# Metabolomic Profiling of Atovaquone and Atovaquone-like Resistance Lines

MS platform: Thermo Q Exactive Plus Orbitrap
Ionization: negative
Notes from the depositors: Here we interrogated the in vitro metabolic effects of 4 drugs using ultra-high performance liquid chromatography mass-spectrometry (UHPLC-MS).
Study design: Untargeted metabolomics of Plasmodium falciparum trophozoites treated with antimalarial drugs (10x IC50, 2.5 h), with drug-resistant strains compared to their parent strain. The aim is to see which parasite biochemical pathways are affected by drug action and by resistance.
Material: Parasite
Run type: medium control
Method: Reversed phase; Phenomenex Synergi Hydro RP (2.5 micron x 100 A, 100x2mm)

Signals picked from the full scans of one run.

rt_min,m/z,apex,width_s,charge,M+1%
0.33,87.045,2.4e6,8,-,-
0.72,87.045,2.7e6,41,-,-
0.72,116.928,2.6e6,21,-,-
0.72,151.061,1.1e6,51,-,-
0.76,201.025,1.1e7,4,1,10
0.76,217.003,8.4e6,5,1,7
0.76,374.992,8.7e5,4,1,10
0.77,343.037,3.4e6,4,1,30
0.77,359.015,2.1e6,4,1,14
0.80,283.028,3.5e6,8,1,5
0.80,299.006,1.6e6,5,1,8
0.81,381.009,8.2e5,7,1,11
0.82,365.031,2.2e6,14,1,13
0.82,447.035,2.2e6,22,1,18
0.82,463.012,6.9e5,7,1,12
0.90,173.104,1.5e6,22,-,-
1.09,169.048,7.3e5,22,-,-
1.11,716.042,1.0e6,17,-,-
1.14,633.035,8.1e6,17,1,16
1.14,715.038,5.7e6,16,-,-
1.14,797.041,2.2e6,19,1,20
1.14,649.009,1.6e6,14,1,20
1.14,731.012,1.2e6,14,1,19
1.26,403.000,3.4e6,14,1,10
1.26,320.997,3.0e6,5,1,8
1.26,485.003,2.5e6,14,1,14
1.26,567.006,2.1e6,14,1,15
1.26,156.991,1.7e6,7,-,-
1.26,238.994,8.2e5,6,1,10
1.27,305.023,4.8e7,6,1,9
1.27,223.020,3.9e7,6,1,7
1.27,387.026,3.4e7,6,1,11
1.27,469.029,2.0e7,17,1,12
1.27,551.032,1.3e7,17,1,16
1.27,227.101,7.7e5,18,1,10
1.27,747.126,7.4e5,5,1,23
1.28,141.017,1.8e8,7,1,5
1.28,255.107,9.3e6,5,1,9
1.28,337.110,3.9e6,5,1,12
1.28,419.113,3.0e6,4,1,11
1.28,236.065,2.3e6,4,1,9
1.28,283.028,2.2e6,5,1,6
1.28,447.035,2.1e6,5,1,16
1.28,365.031,2.0e6,5,1,10
1.28,501.116,1.9e6,4,1,17
1.28,583.119,1.6e6,3,1,20
1.28,201.025,1.5e6,5,1,8
1.28,463.012,1.3e6,5,1,9
1.28,665.123,1.2e6,5,1,22
1.28,169.048,9.9e5,9,1,8
1.29,173.104,1.5e7,5,1,6
1.29,239.077,6.2e6,7,1,8
1.29,186.038,4.9e6,6,1,6
1.29,213.049,3.9e6,7,1,6
1.29,154.062,3.4e6,5,1,6
1.29,391.071,3.2e6,7,1,12
1.29,179.056,2.4e6,7,1,7
1.29,473.074,2.0e6,6,1,16
1.29,217.003,1.7e6,5,1,6
1.29,104.035,1.4e6,3,-,-
1.29,299.006,1.3e6,5,1,8
1.29,555.077,1.3e6,6,1,18
1.29,381.009,1.3e6,5,1,13
1.29,295.052,1.1e6,7,1,11
1.29,268.041,9.8e5,7,1,7
1.29,377.055,8.8e5,6,1,10
1.29,637.080,8.6e5,6,1,18
1.29,165.078,8.4e5,5,1,10
1.29,350.044,8.0e5,6,1,14
1.29,545.015,7.9e5,5,1,16
1.29,131.082,7.5e5,3,-,-
1.29,156.028,7.2e5,5,-,-
1.30,227.065,1.2e7,7,1,7
1.30,200.054,9.2e6,6,1,7
1.30,309.068,4.2e6,7,1,10
1.30,364.060,1.6e6,6,1,11
1.31,282.057,2.0e6,6,1,10
1.31,446.063,9.1e5,6,1,12
1.32,286.102,8.1e5,6,1,12
1.33,212.054,2.7e6,8,1,8
1.33,104.035,1.3e6,6,-,-
1.33,294.057,9.0e5,7,1,12
1.34,145.062,1.9e7,9,1,6
1.34,130.051,5.2e6,8,1,6
1.34,118.051,4.0e6,8,1,5
1.34,131.046,2.8e6,10,1,4
1.34,246.041,1.3e6,8,1,7
1.35,164.039,2.5e6,8,1,6
1.35,239.016,1.5e6,12,1,6
1.35,313.113,7.2e5,6,1,10
1.37,255.096,8.2e5,6,1,9
1.38,360.065,3.1e6,8,1,11
1.38,442.068,2.0e6,8,1,14
1.38,282.107,1.1e6,6,1,12
1.38,524.071,1.1e6,9,1,17
1.39,114.056,2.3e7,8,1,0
1.39,196.059,1.2e7,8,1,8
1.39,278.062,3.8e6,8,1,11
1.39,251.101,1.4e6,5,1,11
1.39,115.059,1.3e6,8,1,9
1.53,444.084,1.4e6,4,1,12
1.53,526.086,7.8e5,3,1,12
1.54,362.081,2.7e6,4,1,10
1.54,196.061,2.4e6,6,1,12
1.55,280.078,4.0e6,12,1,10
1.55,501.142,9.6e5,9,1,20
1.56,419.139,1.9e6,8,-,-
1.57,198.074,2.2e7,9,-,-
1.57,284.122,1.5e6,7,1,11
1.58,116.072,1.5e8,6,1,6
1.58,255.132,3.1e7,5,1,11
1.58,337.136,4.3e6,7,1,12
1.58,394.193,3.9e6,5,1,15
1.58,476.196,2.3e6,6,1,16
1.58,233.150,1.1e6,5,1,11
1.58,296.135,9.8e5,6,1,9
1.58,615.257,8.9e5,5,1,23
1.58,558.199,8.4e5,7,-,-
1.58,243.096,7.3e5,7,1,10
1.59,533.254,1.4e6,5,1,23
1.61,199.078,1.8e6,9,-,-
1.65,158.046,1.6e6,6,1,6
1.68,444.084,1.2e6,8,1,14
1.70,223.020,8.3e6,15,-,-
1.70,180.088,1.2e6,70,-,-
1.78,469.029,1.3e6,12,1,13
1.79,305.023,5.4e6,14,1,9
1.79,387.026,2.7e6,13,1,12
1.84,151.061,1.4e6,34,-,-
1.88,394.053,1.1e6,4,1,12
1.89,312.050,2.1e6,14,-,-
1.90,230.046,8.6e6,13,1,8
1.90,401.080,1.3e6,10,-,-
1.93,661.142,9.4e5,6,1,26
1.94,297.095,6.2e6,5,1,11
1.94,490.109,3.1e6,6,1,13
1.94,149.043,7.9e5,7,1,8
1.95,148.044,1.1e8,7,1,6
1.95,168.066,2.7e7,10,1,8
1.95,319.076,1.8e7,6,1,10
1.95,317.117,5.4e6,6,1,15
1.95,150.055,1.4e6,9,-,-
1.95,244.031,8.5e5,8,1,7
1.95,156.078,7.7e5,6,1,7
1.98,337.140,7.4e5,11,-,-
2.04,394.053,9.7e5,7,1,11
2.06,149.047,8.2e5,4,-,-
2.10,223.020,5.4e6,18,-,-
2.10,95.025,2.2e6,8,1,4
2.14,305.023,3.1e6,14,1,9
2.14,387.026,1.4e6,13,1,12
2.18,217.003,9.5e5,19,-,-
2.22,158.939,7.5e5,17,-,-
2.26,181.009,1.3e6,8,1,4
2.32,294.093,8.9e5,4,1,9
2.36,212.090,8.1e6,5,1,10
2.36,157.062,5.6e6,3,1,6
2.36,365.167,1.4e6,16,1,14
2.36,130.102,1.3e6,4,-,-
2.36,310.138,1.3e6,3,1,10
2.36,170.080,1.3e6,4,1,5
2.36,117.929,1.0e6,15,-,-
2.37,131.084,8.8e5,3,1,9
2.38,130.113,7.3e5,2,-,-
2.40,576.282,7.7e5,8,-,-
2.41,130.087,6.6e8,9,1,6
2.41,283.164,2.8e7,17,1,14
2.41,436.240,3.9e6,15,1,18
2.41,589.316,1.1e6,15,-,-
2.41,129.876,6.9e5,3,3,12
2.42,261.182,1.9e7,6,1,14
2.42,226.075,3.2e6,18,-,-
2.44,130.102,2.0e6,4,-,-
2.45,130.072,1.3e6,7,1,7
2.46,396.225,1.2e6,5,1,21
2.51,130.072,9.1e5,2,-,-
2.52,141.017,5.9e6,5,1,5
2.57,130.102,2.0e6,3,-,-
2.58,130.077,1.1e6,6,-,-
2.59,130.097,1.8e6,6,1,8
2.59,130.113,7.1e5,3,-,-
2.60,130.102,2.5e6,5,1,6
2.60,130.071,1.3e6,3,-,-
2.60,130.072,1.1e6,6,-,-
2.60,130.068,7.5e5,4,1,9
2.61,261.182,2.6e7,6,1,14
2.61,130.077,1.4e6,4,-,-
2.61,131.084,1.3e6,9,1,7
2.61,130.072,1.0e6,7,-,-
2.61,130.068,7.9e5,3,1,9
2.61,130.105,7.0e5,5,1,17
2.62,321.104,8.0e5,3,1,16
2.63,299.122,3.4e6,3,1,12
2.64,146.046,2.2e8,7,1,6
2.64,315.081,5.4e6,4,1,10
2.64,102.056,2.2e6,6,1,4
2.64,337.063,1.3e6,4,1,13
2.64,100.933,7.6e5,7,-,-
2.64,114.934,7.5e5,33,-,-
2.64,130.114,7.0e5,5,1,8
2.64,147.043,7.0e5,6,-,-
2.65,128.035,5.8e6,6,1,3
2.65,333.143,2.6e6,6,1,20
2.65,293.099,7.9e5,5,-,-
2.66,371.083,9.1e5,14,1,19
2.68,311.161,1.1e7,7,1,18
2.68,349.101,3.5e6,13,1,16
2.68,163.040,8.2e5,2,-,-
2.71,163.040,7.8e5,3,1,12
2.72,180.066,1.7e8,8,1,10
2.72,586.178,8.0e5,9,1,30
2.73,361.140,1.9e7,6,1,19
2.73,383.122,9.8e6,9,1,18
2.74,182.070,9.9e5,9,1,13
2.77,164.035,3.8e6,9,1,8
2.81,262.069,1.6e6,8,1,11
2.81,335.086,1.3e6,8,1,12
2.82,180.087,9.5e5,5,-,-
2.89,141.017,1.2e7,23,-,-
2.90,168.066,3.3e6,7,1,8
2.96,287.049,3.4e6,15,1,8
2.96,214.033,1.4e6,17,1,6
3.05,323.047,7.6e5,20,-,-
3.14,168.028,9.3e5,11,1,7
3.16,301.065,4.7e6,29,1,10
3.21,146.046,2.3e8,8,1,6
3.21,315.081,1.1e7,9,1,10
3.21,128.035,6.3e6,8,1,6
3.21,245.971,2.3e6,8,1,5
3.21,102.056,2.2e6,8,1,4
3.21,337.063,1.6e6,13,1,11
3.21,183.970,9.2e5,8,-,-
3.21,201.981,7.2e5,8,1,6
3.22,293.099,3.1e6,6,1,9
3.25,168.028,7.0e5,5,-,-
3.27,87.045,5.9e6,219,1,4
3.30,228.049,1.7e6,31,1,8
3.30,168.028,8.4e5,7,-,-
3.46,141.017,1.4e7,34,1,5
3.51,223.020,7.7e5,29,-,-
3.52,236.015,1.1e6,30,1,7
3.60,180.088,9.8e5,152,-,-
3.65,217.003,1.3e6,32,-,-
3.67,214.033,2.5e6,34,-,-
3.82,309.031,1.0e6,32,1,9
3.94,231.955,1.8e6,15,1,5
3.94,143.976,8.0e5,14,-,-
3.95,132.030,1.5e8,14,1,4
3.95,265.067,1.8e6,11,1,9
3.96,88.040,3.9e6,15,1,4
3.96,115.004,3.8e6,15,1,6
3.96,114.020,1.5e6,15,1,5
4.02,287.049,1.3e7,17,1,9
4.02,442.069,1.9e6,16,1,11
4.02,271.948,9.9e5,49,1,3
4.10,219.077,6.5e6,6,1,12
4.18,236.015,8.8e5,16,1,6
4.27,121.029,1.7e6,83,1,8
4.41,211.010,8.2e5,156,-,-
4.47,141.017,1.8e7,75,1,5
4.47,223.020,1.5e6,71,-,-
4.70,151.061,2.1e6,156,-,-
4.70,155.002,1.0e6,76,-,-
4.80,425.081,4.6e6,7,1,14
4.80,447.062,1.0e6,6,1,13
4.96,274.104,1.2e6,11,1,11
5.07,217.003,3.0e6,72,-,-
5.07,234.976,7.2e5,73,1,6
5.21,158.939,2.7e6,76,-,-
5.21,232.975,7.5e5,71,-,-
5.28,289.080,1.2e6,6,1,12
5.29,207.077,5.6e6,7,1,10
5.29,190.051,2.3e6,7,1,11
5.33,178.972,2.2e6,2,1,2
5.33,216.928,1.8e6,3,-,-
5.33,305.054,7.3e5,3,1,10
5.34,412.882,2.0e6,119,-,-
5.34,314.905,1.5e6,4,-,-
5.34,510.858,1.0e6,8,-,-
5.34,160.935,8.6e5,11,-,-
5.35,152.002,1.4e7,5,1,3
5.35,249.979,2.1e6,6,1,3
5.35,347.956,8.0e5,5,1,4
5.35,445.932,7.4e5,4,-,-
5.36,167.997,4.5e6,5,1,3
5.37,197.894,7.7e5,48,1,13
5.40,116.928,1.9e7,63,-,-
5.40,196.894,6.7e6,84,-,-
5.40,156.990,7.8e5,8,-,-
5.41,158.925,1.7e6,13,-,-
5.42,178.940,1.1e6,22,-,-
5.43,140.976,1.2e6,78,-,-
5.43,114.934,9.2e5,56,-,-
5.45,117.928,2.1e6,63,1,8
5.46,194.974,7.0e5,6,-,-
5.48,194.973,7.6e5,5,-,-
5.63,174.947,1.3e6,69,-,-
5.90,164.071,6.6e7,8,1,10
5.90,262.048,2.6e7,9,1,10
5.90,147.045,8.3e5,9,1,11
6.04,96.979,9.2e5,7,-,-
6.06,96.960,9.9e5,3,-,-
6.08,96.959,7.3e5,3,-,-
6.10,96.979,1.4e6,11,-,-
6.12,96.960,1.4e6,4,-,-
6.20,180.087,6.8e5,20,-,-
6.21,160.935,8.7e5,18,-,-
6.22,96.960,8.3e5,3,-,-
6.28,151.061,1.6e6,52,-,-
6.28,96.976,1.3e6,4,-,-
6.28,96.980,7.9e5,3,-,-
6.29,96.960,1.3e6,6,-,-
6.33,96.979,1.0e6,3,-,-
6.35,115.921,8.0e5,6,-,-
6.36,96.979,1.3e6,3,-,-
6.36,96.959,9.8e5,4,-,-
6.39,96.979,1.1e6,5,-,-
6.41,96.960,1.2e6,3,-,-
6.41,180.088,6.9e5,35,-,-
6.42,87.045,6.0e6,59,-,-
6.42,121.029,1.2e6,88,-,-
6.42,115.921,7.1e5,51,-,-
6.43,96.961,1.1e6,2,-,-
6.45,96.960,1.3e6,5,-,-
6.48,130.087,7.6e5,62,-,-
6.51,158.925,1.3e6,41,-,-
6.51,178.940,7.9e5,36,-,-
6.56,96.960,1.3e6,2,-,-
6.56,96.979,1.3e6,2,-,-
6.57,96.963,7.2e5,2,-,-
6.58,96.959,1.5e6,5,-,-
6.58,96.979,1.3e6,6,-,-
6.59,130.944,9.2e5,51,-,-
6.64,96.962,9.3e5,3,-,-
6.65,96.979,1.3e6,3,-,-
6.65,96.976,9.7e5,7,-,-
6.68,140.976,9.6e5,3,-,-
6.69,96.979,1.8e6,3,-,-
6.72,96.979,1.8e6,5,-,-
6.72,96.960,1.6e6,2,-,-
6.73,96.960,1.8e6,3,-,-
6.75,96.960,1.8e6,2,-,-
6.75,134.894,8.8e5,9,-,-
6.76,194.918,7.0e5,3,-,-
6.78,196.894,4.0e6,5,-,-
6.78,96.979,1.7e6,4,-,-
6.79,134.894,1.0e6,2,-,-
6.79,96.986,6.9e5,7,-,-
6.81,96.960,2.2e6,5,-,-
6.84,140.976,1.1e6,9,-,-
6.85,96.960,2.3e6,2,-,-
6.85,96.979,2.0e6,5,-,-
6.85,96.957,7.2e5,4,-,-
6.86,96.957,7.9e5,3,-,-
6.86,194.919,7.3e5,4,-,-
6.87,130.944,7.6e5,3,-,-
6.89,134.894,1.5e6,6,-,-
6.89,158.925,1.1e6,27,-,-
6.90,178.940,1.1e6,17,-,-
6.91,140.976,1.3e6,4,-,-
6.91,151.061,7.8e5,29,-,-
6.92,96.969,7.1e8,33,-,-
6.92,194.946,3.0e8,49,1,0
6.92,292.923,1.1e8,69,-,-
6.92,98.974,5.1e6,38,-,-
6.92,156.990,2.0e6,66,-,-
6.92,195.950,1.0e6,34,-,-
6.93,176.936,7.5e7,66,-,-
6.93,390.900,2.5e7,112,-,-
6.93,586.853,3.8e6,112,-,-
6.94,96.979,3.4e6,7,-,-
6.94,96.962,2.2e6,9,-,-
6.96,96.986,1.1e6,3,-,-
6.97,684.831,1.5e6,56,-,-
6.98,96.960,2.9e6,6,-,-
6.98,96.957,7.6e5,2,-,-
6.99,96.979,1.4e6,7,-,-
6.99,96.979,1.3e6,6,-,-
6.99,194.918,8.1e5,8,-,-
7.00,96.988,8.7e5,5,-,-
7.02,96.982,7.3e5,2,-,-
7.03,96.981,8.4e5,3,-,-
7.03,96.957,8.4e5,3,-,-
7.03,96.986,8.3e5,4,-,-
7.04,134.894,3.2e6,7,-,-
7.04,178.940,9.3e5,11,-,-
7.05,294.927,2.7e6,62,-,-
7.05,96.977,1.3e6,6,-,-
7.05,96.987,9.7e5,5,-,-
7.05,96.953,7.3e5,9,-,-
7.05,194.918,6.8e5,6,-,-
7.06,488.877,8.0e6,112,-,-
7.06,196.894,3.0e6,7,-,-
7.06,96.979,1.3e6,6,-,-
7.09,96.960,2.2e6,5,-,-
7.11,392.904,8.2e5,67,-,-
7.13,96.960,1.3e6,2,-,-
7.14,153.868,4.6e6,14,-,-
7.14,96.960,1.3e6,5,-,-
7.14,96.980,8.2e5,5,-,-
